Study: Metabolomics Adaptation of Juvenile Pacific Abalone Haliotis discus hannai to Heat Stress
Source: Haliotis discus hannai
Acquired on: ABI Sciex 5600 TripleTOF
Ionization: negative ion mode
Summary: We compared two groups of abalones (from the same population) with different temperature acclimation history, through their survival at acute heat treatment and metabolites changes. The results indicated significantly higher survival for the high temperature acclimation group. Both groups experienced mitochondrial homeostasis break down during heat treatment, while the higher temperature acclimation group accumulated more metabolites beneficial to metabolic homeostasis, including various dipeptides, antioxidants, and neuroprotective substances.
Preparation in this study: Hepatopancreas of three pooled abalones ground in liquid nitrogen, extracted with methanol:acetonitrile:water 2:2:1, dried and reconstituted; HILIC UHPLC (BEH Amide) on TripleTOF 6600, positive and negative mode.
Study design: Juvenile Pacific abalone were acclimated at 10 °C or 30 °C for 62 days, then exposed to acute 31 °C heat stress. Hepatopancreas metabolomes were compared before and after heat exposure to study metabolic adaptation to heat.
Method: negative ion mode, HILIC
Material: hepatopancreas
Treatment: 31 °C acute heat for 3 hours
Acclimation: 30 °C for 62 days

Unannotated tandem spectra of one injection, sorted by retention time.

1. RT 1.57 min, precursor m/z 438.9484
61.9858 14
79.9552 7
80.9675 14
94.9822 7
96.0411 6
122.9784 41
124.0060 14
134.9932 7
152.9926 7
153.9746 7
163.0268 7
199.1510 14
225.1357 7
229.0003 7
258.0244 14
272.0127 21
275.0737 14
285.0069 14
311.1507 7
315.0622 7
357.2054 7
358.9659 100
395.0499 7
395.1616 21
421.0350 7
421.1792 7
421.3206 14
422.0478 14

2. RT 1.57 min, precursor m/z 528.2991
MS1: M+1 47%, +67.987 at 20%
61.9902 3
122.9737 3
152.9944 3
153.9781 3
242.0339 3
259.2448 4
292.1278 3
301.2093 3
302.3078 3
303.2321 100
335.2948 6
358.9712 3
450.1497 3

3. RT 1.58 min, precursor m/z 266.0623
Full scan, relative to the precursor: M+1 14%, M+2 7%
41.9981 5
59.0118 3
66.0089 3
78.9157 3
79.9565 57
80.9649 50
96.9591 6
106.9790 59
110.0266 3
119.9798 5
122.9706 3
124.0060 3
126.0045 3
131.0531 5
136.0107 3
158.0591 100
223.0593 3

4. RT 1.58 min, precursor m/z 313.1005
74.0265 10
74.9860 10
79.9540 38
80.9662 29
85.0658 10
87.0158 10
91.0198 48
94.9836 38
99.0095 10
106.9834 19
122.9753 100
124.0028 38
124.9781 10
131.0499 10
134.0576 10
136.0124 10
136.9399 10
144.9524 10
154.0879 19
158.0591 48
171.1056 19
223.0320 19
223.1748 19
251.2410 19
255.2328 19
266.0452 29
277.2128 19
295.2273 19

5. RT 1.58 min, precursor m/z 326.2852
79.9615 5
80.9687 11
82.0319 5
88.0387 100
91.0318 5
96.9536 5
106.9790 5
122.9753 27
124.0091 54
125.0740 5
148.0446 5
149.9865 11
151.9965 5
161.0644 5
183.0117 11
184.0188 11
198.0261 5
199.1311 5
200.0682 11
202.0150 5
208.0191 5
264.0753 5
280.0747 11
282.0939 5
282.2898 5
283.2563 5
308.0795 5
313.1568 11

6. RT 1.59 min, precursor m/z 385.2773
42.0008 11
59.0161 22
83.0161 22
95.0480 22
96.9661 11
106.9877 11
108.0602 11
112.0078 11
122.9706 22
124.0044 22
125.0080 11
153.1335 11
159.0323 11
163.0842 11
165.0914 11
167.1108 22
189.1265 22
191.0952 22
193.1248 32
207.1384 22
223.1391 22
235.1336 22
255.2306 22
317.2085 100
335.2254 32
341.1642 22
349.2425 32
367.2564 54

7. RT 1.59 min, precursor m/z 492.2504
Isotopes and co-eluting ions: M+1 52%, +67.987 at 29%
61.9902 25
78.9556 25
80.9662 50
96.9619 50
115.0383 25
122.9753 75
124.0091 100
152.9978 25
163.0196 25
165.0137 25
166.0154 25
205.0242 25
207.0595 25
232.0279 25
241.0031 25
247.9839 25
256.2216 25
306.1315 25
317.2035 75
325.1771 25
334.1507 25
346.0484 25
349.2293 50
367.2053 25
385.0805 25
385.2157 25
404.1515 25
418.1708 25

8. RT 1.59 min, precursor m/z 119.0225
59.0150 100
76.9715 8
101.9266 4
102.9264 5

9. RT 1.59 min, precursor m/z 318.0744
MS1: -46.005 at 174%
59.0118 6
61.9869 25
79.9552 25
80.9649 31
96.0094 6
106.9833 6
108.9795 6
122.9814 12
124.0074 85
125.9808 6
134.0445 6
139.0197 6
149.0139 6
149.9916 6
152.0033 6
152.9821 6
153.9779 12
163.0231 6
164.0115 6
165.0082 6
167.0635 6
180.1012 6
182.1362 12
186.0468 6
196.1084 12
230.0050 12
238.0038 12
291.1365 100

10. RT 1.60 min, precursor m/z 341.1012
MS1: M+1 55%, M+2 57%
59.0139 22
61.9869 11
70.0337 11
73.0251 11
79.9552 22
83.0506 11
91.0546 11
94.9794 22
95.9378 11
96.9438 11
115.0442 11
122.9783 34
124.0137 22
138.0009 11
146.0847 11
164.0331 11
167.0290 11
171.1037 11
179.0674 11
193.9888 11
195.0040 11
209.0479 11
217.1031 11
233.0886 11
238.0081 11
239.0173 11
260.9444 22
341.0964 100

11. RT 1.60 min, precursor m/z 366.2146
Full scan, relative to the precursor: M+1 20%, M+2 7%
41.9999 6
61.9935 6
74.0228 6
79.9564 18
80.9712 6
94.0245 6
96.9605 6
106.9804 18
119.9751 6
122.9845 12
124.0090 100
126.9020 6
136.0123 12
152.0016 55
179.9956 6
202.0228 6
209.1271 6
220.0179 6
223.9731 6
240.9636 6
256.0618 6
257.9384 6
258.0987 6
278.0251 6
281.0490 12
305.2689 6
336.2345 6
348.2371 12

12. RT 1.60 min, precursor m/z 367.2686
41.9971 50
59.0172 25
74.0240 25
79.9564 50
83.0494 25
94.9835 50
96.9577 25
98.0247 25
99.0444 25
110.0383 25
111.0460 50
121.0643 25
122.9752 100
124.0027 75
125.0644 50
135.9991 25
140.9668 25
150.0226 25
151.9912 25
152.9908 25
153.0934 25
155.0697 25
161.0982 25
167.0453 25
171.0981 25
179.1087 25
317.2108 50
349.2475 50
